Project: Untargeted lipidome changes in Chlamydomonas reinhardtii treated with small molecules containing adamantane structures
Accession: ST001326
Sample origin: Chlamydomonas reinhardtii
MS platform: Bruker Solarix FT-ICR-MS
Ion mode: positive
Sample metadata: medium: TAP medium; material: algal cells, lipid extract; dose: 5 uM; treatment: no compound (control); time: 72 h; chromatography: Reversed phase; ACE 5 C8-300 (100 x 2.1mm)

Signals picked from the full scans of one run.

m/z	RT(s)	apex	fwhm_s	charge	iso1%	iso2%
870.834	1488	6.7e6	9	-	-	-
871.774	1488	5.7e6	11	-	-	-
174.317	1488	5.4e6	15	-	-	-
435.500	1488	5.2e6	11	2	48	-
581.045	1488	4.9e6	7	-	-	-
580.702	1488	4.7e6	12	-	-	-
580.981	1488	4.4e6	17	-	-	-
580.612	1488	4.0e6	12	3	95	-
581.371	1488	3.2e6	13	-	-	-
893.537	1488	2.2e6	4	-	-	-
1801.980	1488	1.9e6	13	-	-	-
218.147	1489	4.0e6	31	-	-	-
218.135	1489	8.0e6	33	-	-	-
580.676	1489	6.5e6	10	3	106	-
871.724	1489	6.3e6	5	-	-	-
435.517	1489	3.5e6	10	2	60	-
174.511	1489	2.1e6	21	-	-	-
1740.571	1489	2.0e6	14	-	-	-
871.833	1490	4.8e6	12	-	-	-
581.314	1490	2.6e6	16	-	-	-
174.319	1491	5.5e6	20	-	-	-
174.328	1491	2.0e6	8	-	-	-
435.702	1491	1.9e6	17	-	-	-
217.896	1491	7.2e6	33	-	-	-
872.667	1491	6.8e6	11	-	-	-
1747.074	1491	5.7e6	22	1	27	-
872.720	1491	4.9e6	29	-	-	-
435.715	1491	3.8e6	5	-	-	-
437.268	1491	2.6e6	31	-	-	-
580.774	1491	2.0e6	25	3	109	-
929.573	1491	1.8e6	18	-	-	-
580.648	1492	4.1e6	20	-	-	-
1533.745	1492	3.0e6	4	1	88	63
646.828	1492	2.3e6	4	-	-	-
290.493	1492	2.2e6	5	-	-	-
646.363	1492	1.8e6	4	-	-	-
1745.285	1493	3.0e6	3	-	-	-
646.807	1493	2.7e6	5	-	-	-
291.191	1493	2.1e6	32	-	-	-
1740.921	1493	1.9e6	10	-	-	-
1936.407	1493	5.6e6	4	-	-	-
174.518	1493	1.8e6	14	-	-	-
217.886	1494	8.1e6	15	-	-	-
1744.361	1494	4.5e6	11	-	-	-
174.310	1494	2.9e6	15	-	-	-
435.851	1494	2.7e6	17	-	-	-
291.176	1494	2.3e6	35	-	-	-
1534.495	1494	2.2e6	39	-	-	-
871.158	1495	4.3e6	9	-	-	-
1093.704	1495	3.1e6	15	-	-	-
718.491	1495	1.8e6	14	-	-	-
872.028	1495	4.7e6	10	1	22	-
1421.133	1495	3.1e6	29	-	-	-
871.876	1495	2.5e6	8	-	-	-
1765.908	1495	2.1e6	6	1	61	-
1092.568	1495	2.1e6	15	-	-	-
1423.141	1495	1.7e6	17	-	-	-
435.837	1496	2.3e6	9	-	-	-
1763.905	1496	2.1e6	5	-	-	-
435.740	1497	7.4e6	11	-	-	-
1092.700	1497	4.2e6	15	-	-	-
871.258	1497	7.7e6	10	-	-	-
436.315	1497	4.1e6	7	-	-	-
1422.139	1497	3.1e6	29	-	-	-
1746.940	1497	2.2e6	4	-	-	-
435.724	1498	6.2e6	7	-	-	-
290.543	1498	6.0e6	11	3	32	-
290.503	1498	5.0e6	9	-	-	-
290.865	1498	3.9e6	9	-	-	-
174.323	1498	3.6e6	32	-	-	-
718.548	1498	3.4e6	14	-	-	-
871.185	1498	3.0e6	5	-	-	-
1489.979	1498	2.2e6	7	-	-	-
469.311	1498	1.8e6	9	2	56	-
1792.009	1498	1.8e6	7	1	120	-
174.315	1499	3.5e6	9	-	-	-
1603.055	1499	1.9e6	19	-	-	-
939.652	1499	5.7e6	11	1	34	-
1436.066	1499	5.2e6	18	1	100	-
469.291	1499	3.0e6	9	2	52	-
646.391	1499	1.7e6	5	-	-	-
435.822	1500	5.9e6	3	-	-	-
1936.434	1500	5.7e6	5	-	-	-
732.408	1500	3.3e6	4	1	49	-
938.405	1500	1.8e6	9	1	55	-
938.480	1501	4.6e6	10	1	55	20
964.563	1501	3.3e6	8	1	56	-
1944.836	1501	2.9e6	5	-	-	-
871.800	1501	3.4e6	6	-	-	-
1466.030	1501	2.9e6	9	1	101	50
353.303	1501	2.1e6	8	2	43	-
965.623	1501	1.9e6	9	-	-	-
290.885	1501	1.8e6	5	-	-	-
1462.993	1501	1.8e6	7	-	-	-
664.443	1501	1.7e6	15	-	-	-
1407.949	1502	3.9e6	14	-	-	-
939.604	1502	3.8e6	3	-	-	-
964.665	1502	3.7e6	9	1	63	-
1578.040	1502	3.0e6	14	-	-	-
754.542	1502	2.5e6	7	1	44	-
748.525	1502	1.9e6	7	1	54	-
894.432	1503	2.7e6	16	1	56	-
612.529	1503	2.7e6	11	-	-	-
1488.002	1503	2.4e6	13	1	99	67
872.180	1503	1.8e6	8	-	-	-
893.516	1503	6.5e6	9	1	60	34
764.597	1503	3.5e6	5	1	58	-
353.278	1503	2.7e6	21	2	65	-
799.620	1503	2.2e6	8	-	-	-
436.322	1503	1.9e6	10	2	39	-
1094.710	1504	4.6e6	9	-	-	-
1408.951	1504	4.4e6	14	1	55	30
893.364	1504	2.0e6	18	-	-	-
647.445	1505	8.0e6	9	1	45	12
1613.020	1505	6.4e6	17	1	111	63
1211.984	1505	2.0e6	13	-	-	-
1181.022	1505	2.0e6	13	-	-	-
565.538	1505	1.9e6	9	1	43	-
1227.969	1505	1.9e6	5	-	-	-
646.885	1505	2.5e6	3	-	-	-
650.642	1505	2.3e6	13	1	50	-
647.365	1505	2.1e6	15	-	-	-
900.564	1505	2.0e6	12	1	68	-
816.589	1505	1.8e6	3	-	-	-
871.248	1506	4.4e6	7	-	-	-
816.624	1506	3.4e6	7	-	-	-
1095.713	1506	2.7e6	10	-	-	-
757.546	1507	3.1e6	10	-	-	-
1923.989	1507	3.0e6	7	-	-	-
1182.026	1507	2.1e6	11	-	-	-
612.545	1507	7.0e6	12	1	39	-
353.272	1507	6.8e6	15	2	44	-
1936.456	1507	5.6e6	7	-	-	-
900.476	1507	1.9e6	14	-	-	-
435.820	1507	1.8e6	3	-	-	-
708.529	1508	6.6e6	15	-	-	-
1207.032	1508	4.2e6	11	1	76	32
798.606	1508	4.2e6	14	1	59	-
577.507	1508	3.6e6	15	-	-	-
764.532	1508	3.2e6	17	-	-	-
798.551	1508	2.8e6	15	1	65	-
235.509	1508	2.5e6	15	3	48	-
612.505	1508	2.5e6	7	1	58	-
728.507	1508	1.7e6	6	-	-	-
764.580	1509	4.6e6	10	1	64	-
366.781	1509	3.7e6	11	2	26	-
647.411	1509	3.2e6	7	1	46	-
1923.945	1509	3.0e6	47	-	-	-
646.383	1509	1.8e6	5	-	-	-
858.560	1509	4.0e6	16	-	-	-
1227.960	1509	2.3e6	19	1	99	45
353.266	1510	7.5e6	15	2	46	-
732.369	1510	2.5e6	12	1	44	-
1160.048	1510	2.2e6	13	1	82	41
1212.995	1510	2.2e6	7	-	-	-
1932.241	1511	5.1e6	45	-	-	-
707.407	1511	4.5e6	17	1	29	-
366.287	1511	3.5e6	3	-	-	-
565.556	1511	3.9e6	19	1	50	-
859.562	1511	2.6e6	16	-	-	-
1336.659	1511	1.9e6	11	3	349	-
858.637	1512	3.7e6	11	1	67	-
858.495	1512	1.9e6	15	1	65	-
765.536	1513	1.7e6	15	-	-	-
612.515	1513	1.7e6	4	-	-	-
1130.085	1513	2.7e6	11	1	71	40
843.656	1514	1.7e6	9	-	-	-
601.507	1515	6.4e6	14	1	42	-
871.650	1515	2.9e6	8	-	-	-
247.501	1515	2.8e6	13	3	42	-
741.917	1515	2.4e6	9	1	47	-
247.512	1515	2.3e6	13	3	40	-
2226.379	1515	4.1e6	7	1	69	33
379.812	1515	2.1e6	9	-	-	-
1487.948	1515	1.8e6	6	-	-	-
816.497	1516	4.4e6	15	1	49	-
858.615	1516	3.2e6	7	-	-	-
2225.403	1516	2.8e6	6	-	-	-
408.288	1516	2.7e6	14	2	50	-
371.267	1516	2.6e6	8	-	-	-
742.012	1516	2.4e6	15	-	-	-
189.641	1517	3.5e6	9	-	-	-
183.138	1517	3.4e6	11	-	-	-
952.572	1517	3.0e6	18	-	-	-
1449.010	1517	2.1e6	6	-	-	-
780.495	1517	2.1e6	18	1	56	-
818.582	1517	1.8e6	9	-	-	-
1500.053	1517	3.3e6	13	1	84	51
745.473	1517	1.9e6	12	-	-	-
185.628	1517	1.7e6	15	-	-	-
189.650	1518	4.4e6	9	-	-	-
253.186	1518	3.6e6	13	-	-	-
758.289	1518	2.8e6	9	-	-	-
435.776	1519	4.9e6	12	-	-	-
761.526	1519	4.4e6	15	-	-	-
744.533	1519	4.3e6	15	1	18	-
1445.583	1519	3.1e6	12	1	88	40
742.288	1519	3.1e6	11	1	42	-
732.291	1519	3.0e6	7	-	-	-
816.433	1519	2.7e6	17	1	50	-
189.892	1519	2.3e6	16	-	-	-
1298.043	1519	1.8e6	10	-	-	-
732.337	1519	7.3e6	6	-	-	-
379.313	1519	6.6e6	5	-	-	-
252.874	1519	5.3e6	6	-	-	-
189.645	1519	5.2e6	13	-	-	-
1484.768	1519	4.2e6	3	-	-	-
371.227	1519	3.0e6	16	2	40	-
1297.073	1519	2.2e6	10	-	-	-
843.636	1519	2.0e6	13	1	51	-
759.757	1519	2.0e6	8	-	-	-
952.500	1519	1.8e6	19	1	62	-
252.852	1520	5.9e6	17	-	-	-
189.642	1520	4.8e6	10	-	-	-
759.656	1520	4.6e6	7	-	-	-
379.754	1520	4.6e6	17	2	25	-
247.506	1520	3.3e6	15	3	40	-
818.610	1520	2.6e6	9	-	-	-
874.536	1520	2.5e6	13	-	-	-
704.411	1520	2.4e6	11	-	-	-
780.537	1520	2.2e6	16	-	-	-
1407.966	1520	2.2e6	11	-	-	-
790.491	1521	5.2e6	14	-	-	-
1516.106	1521	3.4e6	11	-	-	-
1472.005	1521	3.1e6	13	1	77	-
253.180	1521	2.7e6	14	-	-	-
953.586	1521	2.2e6	17	-	-	-
708.535	1521	1.9e6	12	-	-	-
189.896	1521	1.8e6	14	-	-	-
732.304	1521	8.0e6	3	-	-	-
1518.105	1521	2.0e6	11	-	-	-
761.564	1522	4.6e6	25	1	20	-
183.134	1522	3.9e6	3	-	-	-
704.459	1523	7.6e6	13	1	44	-
817.599	1523	6.3e6	9	-	-	-
732.252	1523	5.5e6	3	-	-	-
791.493	1523	2.8e6	15	-	-	-
154.872	1523	2.7e6	6	-	-	-
1435.984	1523	2.3e6	5	-	-	-
253.200	1523	2.3e6	6	-	-	-
818.590	1523	2.2e6	5	1	47	-
755.489	1523	1.8e6	18	-	-	-
1446.778	1523	1.7e6	7	-	-	-
379.253	1523	8.2e6	17	-	-	-
926.496	1523	3.9e6	9	-	-	-
1489.663	1523	3.9e6	18	1	99	52
1489.866	1523	3.7e6	14	-	-	-
730.472	1523	3.5e6	15	1	42	-
780.531	1523	2.4e6	5	1	44	-
704.361	1523	2.3e6	15	1	47	-
1440.069	1523	1.8e6	17	-	-	-
1627.024	1523	1.7e6	8	1	60	-
252.846	1524	4.6e6	15	-	-	-
1438.027	1524	4.5e6	7	-	-	-
379.238	1524	2.6e6	17	2	58	-
1473.825	1524	1.8e6	13	-	-	-
1474.043	1525	7.2e6	15	1	92	49
758.780	1525	3.9e6	17	-	-	-
758.840	1525	2.7e6	13	-	-	-
758.896	1525	2.0e6	9	-	-	-
704.490	1525	5.3e6	7	1	65	-
730.500	1525	4.2e6	14	-	-	-
1490.876	1525	3.2e6	17	1	51	-
1473.617	1525	1.8e6	15	-	-	-
745.060	1526	1.8e6	16	2	88	-
1440.043	1526	1.7e6	7	-	-	-
706.512	1527	7.9e6	9	-	-	-
758.223	1527	3.5e6	12	-	-	-
379.321	1527	3.0e6	9	-	-	-
1462.028	1527	1.9e6	5	1	107	-
1940.607	1527	4.7e6	45	-	-	-
1436.983	1527	3.0e6	9	-	-	-
1465.399	1527	2.9e6	15	-	-	-
1468.089	1527	2.5e6	10	-	-	-
732.878	1527	2.4e6	15	-	-	-
732.173	1527	2.4e6	24	-	-	-
1603.051	1528	2.5e6	19	1	112	-
732.905	1528	1.9e6	19	-	-	-
732.728	1529	6.2e6	22	-	-	-
732.811	1529	3.1e6	13	-	-	-
1626.016	1529	2.3e6	24	-	-	-
733.911	1529	2.3e6	8	-	-	-
732.959	1529	1.9e6	19	-	-	-
734.116	1529	1.9e6	5	-	-	-
1463.869	1529	7.5e6	18	-	-	-
1463.390	1529	5.0e6	12	-	-	-
1463.748	1529	4.7e6	7	-	-	-
1437.007	1529	2.4e6	7	-	-	-
732.933	1529	2.0e6	17	-	-	-
734.060	1529	1.7e6	5	-	-	-
731.525	1530	5.3e6	13	-	-	-
1465.875	1530	4.6e6	17	1	36	-
730.528	1530	2.2e6	20	-	-	-
732.129	1530	2.1e6	17	-	-	-
732.012	1530	1.8e6	19	-	-	-
732.058	1531	4.7e6	5	-	-	-
1394.959	1531	4.1e6	28	1	96	-
733.067	1531	3.7e6	13	-	-	-
733.855	1531	3.2e6	8	-	-	-
732.144	1531	2.8e6	14	-	-	-
154.870	1531	2.6e6	11	-	-	-
732.863	1531	2.3e6	22	-	-	-
732.946	1531	2.1e6	15	-	-	-
776.565	1531	2.0e6	22	1	64	-
244.545	1531	7.7e6	11	-	-	-
183.399	1531	6.5e6	20	-	-	-
183.397	1531	6.4e6	10	-	-	-
1464.393	1531	5.5e6	13	-	-	-
927.558	1531	5.2e6	29	-	-	-
733.792	1531	5.0e6	11	-	-	-
183.406	1531	3.5e6	15	-	-	-
646.757	1531	2.4e6	8	-	-	-
735.599	1531	2.3e6	9	-	-	-
732.892	1531	2.3e6	17	-	-	-
734.758	1531	2.1e6	11	-	-	-
733.015	1531	2.0e6	14	-	-	-
183.393	1532	8.0e6	21	-	-	-
183.389	1532	6.4e6	18	-	-	-
733.136	1532	2.9e6	13	-	-	-
1464.291	1532	2.8e6	13	-	-	-
732.158	1532	2.7e6	17	-	-	-
731.956	1532	2.5e6	19	-	-	-
183.385	1532	2.5e6	17	-	-	-
733.000	1532	2.0e6	9	-	-	-
734.704	1533	3.0e6	10	-	-	-
1625.002	1533	2.1e6	9	-	-	-
732.782	1533	4.1e6	15	-	-	-
732.714	1534	8.4e6	17	-	-	-
734.240	1534	2.5e6	7	-	-	-
732.975	1534	1.8e6	15	-	-	-
395.306	1535	6.6e6	3	2	34	-
244.855	1535	3.0e6	23	-	-	-
646.709	1535	2.7e6	3	-	-	-
790.353	1535	2.4e6	15	1	55	-
395.327	1535	2.1e6	6	-	-	-
244.862	1535	1.8e6	28	-	-	-
733.201	1535	3.9e6	5	-	-	-
1944.821	1535	3.1e6	42	-	-	-
732.851	1535	2.4e6	17	-	-	-
183.409	1535	2.2e6	10	-	-	-
154.865	1535	2.0e6	17	-	-	-
817.626	1536	6.0e6	18	1	65	18
1396.967	1536	2.0e6	27	-	-	-
754.523	1537	7.5e6	31	1	51	-
706.528	1537	4.1e6	13	-	-	-
732.806	1537	2.8e6	6	-	-	-
732.918	1537	1.8e6	23	-	-	-
761.526	1537	1.7e6	15	-	-	-
733.274	1537	4.3e6	3	-	-	-
860.434	1537	1.8e6	13	1	59	-
926.321	1537	1.8e6	16	1	56	-
244.184	1538	5.6e6	3	-	-	-
395.298	1538	3.5e6	22	2	60	-
754.565	1538	1.8e6	15	1	48	-
706.498	1539	5.1e6	11	1	46	-
754.376	1539	2.2e6	23	1	54	-
736.523	1539	1.9e6	27	-	-	-
860.580	1539	6.2e6	11	1	59	-
154.871	1539	3.8e6	9	-	-	-
732.194	1539	2.0e6	9	-	-	-
776.525	1539	1.8e6	17	-	-	-
754.483	1540	7.6e6	19	1	52	-
926.490	1540	6.7e6	19	1	52	18
379.782	1540	5.4e6	12	-	-	-
817.581	1540	5.4e6	14	1	57	19
816.556	1540	3.8e6	17	-	-	-
893.493	1540	3.1e6	28	1	77	-
154.873	1541	3.8e6	5	-	-	-
579.520	1541	2.9e6	13	1	43	-
860.510	1541	2.1e6	14	1	55	-
1212.980	1541	1.8e6	22	-	-	-
926.559	1541	6.7e6	9	-	-	-
183.133	1541	4.9e6	6	-	-	-
154.875	1541	3.2e6	5	-	-	-
733.741	1541	2.8e6	3	-	-	-
758.648	1541	2.6e6	3	-	-	-
366.211	1542	2.1e6	7	-	-	-
756.501	1542	2.0e6	15	-	-	-
154.868	1542	1.8e6	23	-	-	-
790.491	1543	7.5e6	18	1	51	-
926.414	1543	3.0e6	27	1	61	25
817.519	1543	1.8e6	19	-	-	-
377.249	1543	1.8e6	18	2	46	-
754.432	1544	2.6e6	20	1	54	-
379.310	1544	1.8e6	9	-	-	-
1936.415	1545	5.6e6	45	-	-	-
244.215	1545	3.9e6	5	-	-	-
1928.086	1545	4.3e6	42	-	-	-
720.506	1545	3.3e6	13	1	57	-
366.335	1545	2.0e6	5	-	-	-
1213.016	1545	1.8e6	21	-	-	-
435.746	1546	7.2e6	41	1	18	-
366.255	1547	5.6e6	9	2	32	-
646.703	1547	2.5e6	7	-	-	-
784.565	1547	2.4e6	13	-	-	-
395.282	1548	8.1e6	11	2	42	-
894.515	1548	2.1e6	6	-	-	-
593.549	1548	1.9e6	9	1	54	-
436.248	1549	3.9e6	41	2	34	-
733.648	1549	1.9e6	5	-	-	-
